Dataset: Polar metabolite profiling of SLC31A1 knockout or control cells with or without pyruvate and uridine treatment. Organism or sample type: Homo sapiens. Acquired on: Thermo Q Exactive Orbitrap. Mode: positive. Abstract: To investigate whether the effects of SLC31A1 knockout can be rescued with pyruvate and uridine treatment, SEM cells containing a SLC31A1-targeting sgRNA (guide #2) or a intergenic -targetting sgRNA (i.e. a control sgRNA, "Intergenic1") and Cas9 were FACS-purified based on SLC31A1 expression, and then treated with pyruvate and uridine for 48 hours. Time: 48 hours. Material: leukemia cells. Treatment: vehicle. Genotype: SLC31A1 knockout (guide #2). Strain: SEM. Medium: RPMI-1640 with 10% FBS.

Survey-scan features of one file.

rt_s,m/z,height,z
403,475.951,3.4e4,-
403,193.143,3.3e4,-
404,557.991,7.3e4,-
404,160.097,4.3e4,-
404,168.158,3.0e4,-
406,397.143,5.9e4,-
406,120.056,3.9e4,-
407,129.102,2.6e5,-
407,157.133,8.4e4,-
407,128.051,7.2e4,-
407,145.066,5.5e4,-
407,319.093,5.3e4,-
409,263.069,1.7e5,-
409,146.062,1.3e5,-
409,420.955,1.1e5,-
409,224.039,1.1e5,-
409,257.113,1.1e5,-
409,912.004,7.7e4,1
409,338.088,4.7e4,-
409,353.097,4.1e4,-
409,150.027,3.2e4,-
410,85.028,1.4e5,-
410,349.140,8.3e4,-
410,222.055,7.1e4,-
410,337.104,5.3e4,-
410,244.093,4.5e4,-
410,146.165,4.0e4,-
410,659.038,3.5e4,-
410,679.003,3.1e4,-
412,247.109,3.5e5,1
412,513.085,1.2e5,-
412,501.001,9.8e4,-
412,120.030,9.8e4,-
412,227.102,4.7e4,-
412,285.051,3.9e4,-
412,193.133,3.7e4,-
413,434.934,2.9e5,1
413,836.906,2.6e5,1
413,206.077,2.3e5,-
413,120.062,1.8e5,-
413,181.028,1.8e5,-
413,852.880,9.4e4,1
413,224.088,6.2e4,-
413,234.077,6.0e4,-
413,198.076,4.2e4,-
415,88.112,3.2e5,-
415,436.141,1.7e5,-
415,183.061,1.1e5,-
415,167.048,1.1e5,-
415,276.107,1.0e5,-
415,295.053,9.0e4,-
415,299.085,7.2e4,-
415,413.140,6.9e4,-
415,124.024,6.8e4,-
415,479.186,6.5e4,-
415,294.118,6.4e4,-
416,195.076,3.3e5,-
416,259.092,3.1e5,-
416,272.088,2.1e5,-
416,248.094,1.6e5,-
416,305.097,1.6e5,-
416,277.055,1.3e5,-
416,258.108,1.1e5,-
416,441.160,1.1e5,-
416,504.070,9.1e4,-
416,164.092,9.1e4,-
416,228.098,8.5e4,-
416,310.112,8.1e4,-
416,357.092,7.6e4,-
416,653.100,7.1e4,-
416,268.129,6.7e4,-
416,322.102,6.4e4,-
416,521.097,6.1e4,-
416,159.185,6.1e4,-
416,339.128,6.1e4,-
416,176.139,6.0e4,-
417,386.118,3.0e5,-
417,194.048,2.5e5,-
417,317.085,2.0e5,-
417,454.054,1.7e5,-
417,347.107,1.4e5,-
417,205.118,1.3e5,-
417,238.082,1.2e5,-
417,205.082,1.1e5,-
417,383.100,1.1e5,-
417,123.097,9.5e4,-
417,241.045,7.8e4,-
417,510.144,7.8e4,-
417,297.107,7.0e4,-
417,367.003,6.9e4,-
417,246.097,5.4e4,-
419,72.081,3.8e5,-
419,274.080,3.2e5,-
419,282.083,3.0e5,-
419,433.107,2.5e5,1
419,258.072,2.4e5,-
419,340.112,2.3e5,-
419,306.081,2.2e5,-
419,187.108,1.9e5,-
419,401.069,1.9e5,-
419,385.086,1.6e5,-
419,289.102,1.6e5,-
419,182.048,1.6e5,-
419,331.112,1.6e5,-
419,271.092,1.1e5,-
419,261.144,1.1e5,-
419,315.070,1.0e5,-
419,317.097,1.0e5,-
419,341.096,1.0e5,-
419,452.074,1.0e5,-
419,227.066,9.9e4,-
419,409.084,9.0e4,-
419,328.076,9.0e4,-
419,559.996,8.4e4,-
419,306.117,8.4e4,-
419,216.098,8.2e4,-
419,214.032,8.1e4,-
419,177.066,8.1e4,-
419,241.082,8.1e4,-
419,255.061,7.9e4,-
419,385.071,7.5e4,-
419,314.134,7.4e4,-
419,424.143,7.3e4,-
419,384.085,7.3e4,-
419,334.112,7.3e4,-
419,269.113,6.8e4,-
419,288.071,6.8e4,-
419,308.097,6.6e4,-
419,159.113,6.5e4,-
419,256.082,6.4e4,-
419,335.107,6.4e4,-
419,312.119,6.3e4,-
419,229.118,6.2e4,-
419,356.108,6.1e4,-
419,238.092,6.1e4,-
419,384.103,6.0e4,-
419,329.060,5.6e4,-
419,296.087,5.1e4,-
419,151.050,4.5e4,-
419,160.097,4.3e4,-
420,192.050,3.3e5,-
420,191.103,3.0e5,-
420,160.133,2.5e5,-
420,361.123,2.1e5,-
420,371.052,2.1e5,-
420,463.088,1.8e5,-
420,538.004,1.8e5,-
420,345.080,1.7e5,-
420,272.076,1.5e5,-
420,154.050,1.5e5,-
420,279.058,1.4e5,-
420,233.065,1.4e5,-
420,313.102,1.3e5,-
420,441.059,1.2e5,-
420,217.118,1.2e5,-
420,304.102,1.0e5,-
420,299.075,9.2e4,-
420,121.076,8.9e4,-
420,158.045,8.8e4,-
420,318.080,7.2e4,-
420,329.086,6.7e4,-
420,453.074,5.9e4,-
420,431.076,5.5e4,-
420,331.064,5.5e4,-
420,274.092,5.1e4,-
420,140.034,4.8e4,-
420,329.097,4.5e4,-
422,297.068,3.0e5,-
422,156.102,2.8e5,-
422,325.063,2.2e5,-
422,320.077,1.9e5,-
422,461.358,1.1e5,-
422,172.024,9.7e4,-
422,298.053,9.6e4,-
422,259.056,7.5e4,-
422,506.149,7.2e4,-
422,432.148,6.8e4,-
422,480.114,6.7e4,-
422,326.107,6.6e4,-
422,304.149,6.4e4,-
422,333.081,6.0e4,-
422,404.117,6.0e4,-
422,208.075,5.6e4,-
423,124.087,4.1e5,-
423,116.037,3.0e5,-
423,302.097,1.6e5,-
423,211.071,1.0e5,-
423,721.501,8.1e4,-
423,582.145,7.2e4,-
423,386.167,6.0e4,-
423,403.097,5.9e4,-
423,380.154,5.3e4,-
423,135.055,4.9e4,-
425,157.097,3.7e5,-
425,116.038,2.6e5,-
425,116.065,2.4e5,-
425,380.143,2.3e5,-
425,165.113,1.2e5,-
425,372.138,1.1e5,-
425,373.074,8.1e4,-
425,276.083,5.2e4,-
426,121.081,4.0e5,-
426,124.024,8.8e4,-
426,420.149,7.1e4,-
426,166.051,6.9e4,-
426,442.098,6.5e4,-
426,158.081,6.5e4,-
428,117.068,3.8e5,-
428,167.154,2.9e5,-
428,190.107,2.5e5,-
428,183.029,1.5e5,-
428,327.069,1.0e5,-
428,121.087,9.3e4,-
428,130.123,9.0e4,-
428,96.044,8.7e4,-
428,136.039,7.5e4,-
428,219.019,7.2e4,-
428,413.066,5.9e4,-
428,375.102,5.8e4,-
428,703.005,5.6e4,-
428,136.022,5.1e4,-
429,263.061,2.0e5,-
429,158.092,1.2e5,-
429,462.160,1.0e5,-
429,131.082,7.0e4,-
429,146.118,6.1e4,-
429,246.145,5.3e4,-
431,389.122,1.0e5,-
431,143.154,9.9e4,-
431,485.070,9.5e4,-
431,323.079,8.5e4,-
431,490.154,7.7e4,-
431,244.093,6.9e4,-
431,328.113,6.5e4,-
431,527.097,6.3e4,-
431,545.143,5.1e4,-
431,71.013,4.7e4,-
431,73.028,4.5e4,-
432,88.076,4.1e5,-
432,246.061,2.4e5,-
432,209.044,2.0e5,-
432,555.110,1.8e5,-
432,141.018,1.8e5,-
432,289.072,1.8e5,-
432,120.070,1.0e5,-
432,155.034,9.7e4,-
432,301.031,8.8e4,-
432,149.044,8.7e4,-
432,326.084,8.2e4,-
432,199.060,7.1e4,-
432,179.034,5.7e4,-
432,268.129,5.0e4,-
432,452.320,4.6e4,-
434,308.133,4.2e5,1
434,241.154,3.4e5,-
434,130.159,2.4e5,-
434,116.105,2.2e5,-
434,279.070,1.9e5,-
434,116.079,1.2e5,-
434,113.023,1.2e5,-
434,533.131,8.4e4,-
434,648.191,7.4e4,-
435,197.044,3.9e5,-
435,230.066,2.8e5,-
435,377.087,8.7e4,-
435,263.057,7.6e4,-
435,420.317,7.2e4,-
435,141.139,6.6e4,-
435,170.118,5.8e4,-
435,287.123,5.8e4,-
437,187.071,3.9e5,-
437,169.061,1.2e5,-
437,318.117,1.2e5,-
437,173.044,1.0e5,-
437,412.143,8.7e4,-
437,389.030,8.1e4,-
437,348.100,7.9e4,-
437,322.132,7.8e4,-
437,262.964,6.2e4,-
437,241.082,4.7e4,-
438,123.044,4.1e5,-
438,127.076,3.9e5,-
438,191.105,3.8e5,-
438,428.092,2.9e5,1
438,156.074,2.2e5,-
438,147.044,1.8e5,-
438,118.065,8.9e4,-
438,185.111,8.6e4,-
438,140.126,8.4e4,-
438,366.051,6.5e4,-
438,330.128,6.4e4,-
438,240.050,6.3e4,-
438,217.071,5.3e4,-
438,138.091,5.2e4,-
438,135.055,4.7e4,-
440,367.048,1.8e5,-
440,230.140,1.2e5,-
440,144.096,1.1e5,-
440,399.069,8.8e4,-
440,172.116,8.4e4,-
440,203.055,5.0e4,-
441,128.071,2.8e5,-
441,257.090,2.5e5,-
441,153.066,2.2e5,-
441,380.090,1.7e5,-
441,119.049,1.6e5,-
441,786.157,1.4e5,-
441,234.077,1.1e5,-
441,332.144,8.7e4,-
441,304.149,6.1e4,-
441,170.081,5.9e4,-
443,190.035,3.2e5,-
443,201.051,2.4e5,-
443,170.129,2.1e5,-
443,333.128,1.9e5,-
443,123.079,1.6e5,-
443,148.087,6.9e4,-
443,332.060,6.5e4,-
443,388.105,4.6e4,-
443,152.071,4.6e4,-
444,208.045,1.9e5,-
444,379.086,7.3e4,-
446,229.154,1.1e5,-
446,115.123,5.0e4,-
447,146.081,1.3e5,-
447,194.092,6.6e4,-
447,200.103,6.5e4,-
447,273.108,5.0e4,-
449,225.072,3.9e5,-
449,233.113,1.8e5,-
449,144.029,7.8e4,-
450,302.086,1.3e5,-
450,286.054,7.4e4,-
450,319.076,6.9e4,-
450,482.149,6.4e4,-
450,322.112,6.0e4,-
450,138.091,5.8e4,-
450,209.059,5.7e4,-
452,207.124,6.5e4,-
452,444.378,6.1e4,-
452,121.062,5.6e4,-
453,236.014,1.1e5,-
453,177.160,8.4e4,-
453,288.119,7.0e4,-
453,329.047,6.6e4,-
455,307.065,1.9e5,-
455,89.034,1.1e5,-
455,319.112,9.4e4,-
455,281.105,4.2e4,-
456,206.066,1.9e5,-
456,466.154,7.7e4,-
456,157.049,6.9e4,-
456,512.160,6.5e4,-
456,195.038,5.8e4,-
456,460.203,5.4e4,-
458,415.083,1.3e5,-
458,447.112,1.2e5,-
458,120.061,9.7e4,-
458,212.055,8.2e4,-
459,160.133,2.1e5,-
459,318.128,1.5e5,-
459,285.071,1.3e5,-
459,123.040,1.1e5,-
459,385.072,9.5e4,-
459,344.096,9.4e4,-
459,144.102,9.0e4,-
459,445.976,7.8e4,-
459,147.076,6.4e4,-
459,205.082,5.9e4,-
459,316.112,5.7e4,-
459,140.034,5.3e4,-
459,760.575,4.4e4,-
461,246.097,3.0e5,-
461,390.102,1.6e5,-
461,376.094,1.3e5,-
461,448.118,9.4e4,-
461,459.071,4.5e4,-
462,367.016,7.2e4,-
464,391.086,2.6e5,-
464,346.086,6.0e4,-
464,385.134,5.5e4,-
465,173.092,3.6e5,-
465,168.077,2.8e5,-
465,292.083,1.4e5,-
465,510.145,9.4e4,-
465,121.076,4.7e4,-
467,403.097,2.1e5,1
467,261.108,1.3e5,-
467,120.061,9.7e4,-
467,256.045,7.1e4,-
467,235.092,5.8e4,-
467,344.057,5.2e4,-
468,359.038,2.2e5,-
468,213.123,9.0e4,-
468,306.074,8.2e4,-
468,336.128,8.2e4,-
468,273.119,7.0e4,-
470,243.097,2.0e5,-
470,194.117,1.5e5,-
470,244.129,1.3e5,-
